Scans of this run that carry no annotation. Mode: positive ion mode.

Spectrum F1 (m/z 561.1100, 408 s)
m/z:104.103, rel:2
m/z:107.089, rel:2
m/z:109.105, rel:4
m/z:123.088, rel:2
m/z:125.005, rel:2
m/z:125.038, rel:2
m/z:167.057, rel:2
m/z:173.025, rel:4
m/z:184.076, rel:17
m/z:186.083, rel:2
m/z:195.006, rel:3
m/z:199.024, rel:4
m/z:209.004, rel:2
m/z:225.040, rel:5
m/z:226.033, rel:2
m/z:236.080, rel:3
m/z:246.021, rel:5
m/z:282.116, rel:3
m/z:299.072, rel:3
m/z:300.065, rel:4
m/z:301.069, rel:3
m/z:309.136, rel:2
m/z:313.265, rel:2
m/z:387.338, rel:2
m/z:389.307, rel:3
m/z:433.224, rel:3
m/z:464.310, rel:3
m/z:503.360, rel:2
m/z:520.351, rel:3
m/z:526.299, rel:3
m/z:541.286, rel:2
m/z:545.376, rel:3
m/z:558.428, rel:3
m/z:559.122, rel:3
m/z:559.398, rel:2
m/z:561.109, rel:100

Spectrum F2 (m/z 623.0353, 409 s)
m/z:165.092, rel:100
m/z:166.093, rel:7
m/z:184.075, rel:75
m/z:185.076, rel:8
m/z:287.953, rel:4
m/z:289.942, rel:5
m/z:331.951, rel:10
m/z:333.949, rel:5
m/z:351.960, rel:7
m/z:353.951, rel:4
m/z:393.972, rel:17
m/z:413.978, rel:12
m/z:415.973, rel:8
m/z:455.992, rel:13
m/z:475.991, rel:15
m/z:477.991, rel:28
m/z:540.004, rel:64
m/z:540.998, rel:9
m/z:558.013, rel:24
m/z:623.036, rel:74

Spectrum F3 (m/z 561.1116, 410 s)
m/z:95.058, rel:3
m/z:96.054, rel:2
m/z:135.111, rel:2
m/z:141.022, rel:5
m/z:145.060, rel:2
m/z:147.008, rel:2
m/z:153.089, rel:2
m/z:159.120, rel:2
m/z:175.085, rel:2
m/z:184.074, rel:7
m/z:225.029, rel:2
m/z:227.038, rel:3
m/z:246.025, rel:3
m/z:259.198, rel:2
m/z:263.028, rel:2
m/z:267.134, rel:2
m/z:289.187, rel:2
m/z:301.072, rel:2
m/z:325.175, rel:2
m/z:339.288, rel:2
m/z:341.307, rel:2
m/z:344.148, rel:3
m/z:355.067, rel:2
m/z:357.084, rel:3
m/z:385.291, rel:2
m/z:404.108, rel:2
m/z:492.311, rel:2
m/z:502.144, rel:2
m/z:519.316, rel:2
m/z:521.335, rel:2
m/z:530.166, rel:2
m/z:543.100, rel:3
m/z:544.102, rel:3
m/z:558.427, rel:2
m/z:559.406, rel:3
m/z:561.108, rel:100

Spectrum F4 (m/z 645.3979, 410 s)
m/z:181.013, rel:5
m/z:184.075, rel:29
m/z:199.021, rel:23
m/z:466.377, rel:6
m/z:468.357, rel:4
m/z:469.364, rel:100
m/z:470.369, rel:29

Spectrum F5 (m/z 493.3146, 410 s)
m/z:104.110, rel:11
m/z:125.001, rel:5
m/z:157.011, rel:4
m/z:162.999, rel:6
m/z:184.074, rel:100
m/z:199.022, rel:41
m/z:217.032, rel:17
m/z:493.320, rel:4

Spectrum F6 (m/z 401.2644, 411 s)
m/z:98.991, rel:4
m/z:100.055, rel:4
m/z:107.086, rel:6
m/z:121.064, rel:4
m/z:121.105, rel:5
m/z:133.107, rel:6
m/z:149.087, rel:5
m/z:159.115, rel:4
m/z:165.098, rel:7
m/z:183.120, rel:7
m/z:184.075, rel:66
m/z:185.135, rel:8
m/z:197.131, rel:7
m/z:205.155, rel:4
m/z:227.178, rel:4
m/z:248.130, rel:4
m/z:264.266, rel:7
m/z:267.216, rel:7
m/z:274.216, rel:5
m/z:311.187, rel:4
m/z:331.280, rel:4
m/z:361.210, rel:4
m/z:362.198, rel:4
m/z:399.239, rel:6
m/z:399.305, rel:24
m/z:401.260, rel:100

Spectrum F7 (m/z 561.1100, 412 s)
m/z:95.091, rel:3
m/z:105.071, rel:3
m/z:147.100, rel:3
m/z:159.040, rel:3
m/z:184.075, rel:12
m/z:199.021, rel:5
m/z:217.036, rel:6
m/z:223.070, rel:5
m/z:265.284, rel:3
m/z:275.272, rel:2
m/z:301.062, rel:4
m/z:305.019, rel:4
m/z:323.215, rel:3
m/z:339.215, rel:5
m/z:339.283, rel:3
m/z:341.292, rel:4
m/z:349.086, rel:2
m/z:355.070, rel:4
m/z:361.050, rel:2
m/z:367.231, rel:3
m/z:443.238, rel:3
m/z:485.248, rel:2
m/z:519.332, rel:4
m/z:544.096, rel:3
m/z:559.182, rel:2
m/z:559.397, rel:3
m/z:561.111, rel:100

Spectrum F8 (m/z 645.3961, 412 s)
m/z:98.067, rel:5
m/z:123.128, rel:4
m/z:125.006, rel:6
m/z:146.985, rel:5
m/z:163.000, rel:5
m/z:163.149, rel:6
m/z:165.072, rel:4
m/z:181.011, rel:4
m/z:184.075, rel:100
m/z:187.058, rel:6
m/z:199.022, rel:17
m/z:200.032, rel:6
m/z:205.067, rel:5
m/z:217.035, rel:5
m/z:285.207, rel:4
m/z:349.218, rel:6
m/z:456.336, rel:5
m/z:461.303, rel:5
m/z:466.369, rel:11
m/z:467.383, rel:5
m/z:468.355, rel:7
m/z:469.249, rel:4
m/z:469.318, rel:18
m/z:469.363, rel:67
m/z:470.368, rel:27
m/z:471.375, rel:9
m/z:527.362, rel:4
m/z:642.426, rel:7
m/z:645.387, rel:15

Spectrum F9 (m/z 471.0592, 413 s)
m/z:97.103, rel:4
m/z:111.048, rel:4
m/z:123.113, rel:4
m/z:131.094, rel:4
m/z:138.069, rel:4
m/z:148.005, rel:5
m/z:163.060, rel:4
m/z:167.062, rel:6
m/z:175.151, rel:4
m/z:177.159, rel:4
m/z:184.030, rel:4
m/z:184.074, rel:55
m/z:185.078, rel:4
m/z:199.064, rel:7
m/z:204.123, rel:4
m/z:226.046, rel:5
m/z:241.201, rel:4
m/z:250.187, rel:5
m/z:297.276, rel:4
m/z:333.025, rel:5
m/z:335.153, rel:4
m/z:344.975, rel:37
m/z:345.924, rel:5
m/z:345.984, rel:14
m/z:346.975, rel:10
m/z:401.260, rel:10
m/z:415.024, rel:4
m/z:417.032, rel:6
m/z:418.022, rel:4
m/z:420.299, rel:4
m/z:431.314, rel:5
m/z:451.307, rel:4
m/z:468.335, rel:4
m/z:468.394, rel:4
m/z:469.305, rel:10
m/z:471.061, rel:100

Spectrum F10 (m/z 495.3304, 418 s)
m/z:104.108, rel:10
m/z:125.000, rel:7
m/z:162.996, rel:8
m/z:184.074, rel:100
m/z:185.081, rel:6
m/z:199.021, rel:31
m/z:217.035, rel:31
m/z:493.327, rel:5
m/z:495.331, rel:7

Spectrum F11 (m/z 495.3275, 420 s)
m/z:104.111, rel:10
m/z:125.004, rel:7
m/z:162.998, rel:7
m/z:184.073, rel:100
m/z:185.078, rel:6
m/z:199.023, rel:26
m/z:200.025, rel:5
m/z:217.033, rel:24
m/z:313.276, rel:5

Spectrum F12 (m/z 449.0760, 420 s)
m/z:136.079, rel:5
m/z:165.094, rel:6
m/z:167.059, rel:6
m/z:184.074, rel:37
m/z:185.076, rel:5
m/z:207.029, rel:5
m/z:225.045, rel:14
m/z:326.963, rel:14
m/z:327.973, rel:4
m/z:344.856, rel:4
m/z:344.974, rel:100
m/z:345.976, rel:36
m/z:346.922, rel:4
m/z:346.975, rel:13
m/z:347.967, rel:5
m/z:359.023, rel:4
m/z:362.979, rel:7
m/z:415.013, rel:6
m/z:415.044, rel:8
m/z:416.037, rel:12
m/z:417.018, rel:4
m/z:418.998, rel:8

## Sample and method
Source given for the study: animalia
Mass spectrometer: maXis
Preparation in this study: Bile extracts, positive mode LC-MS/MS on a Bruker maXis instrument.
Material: bile
Method: positive mode LC-MS/MS, maXis
Project: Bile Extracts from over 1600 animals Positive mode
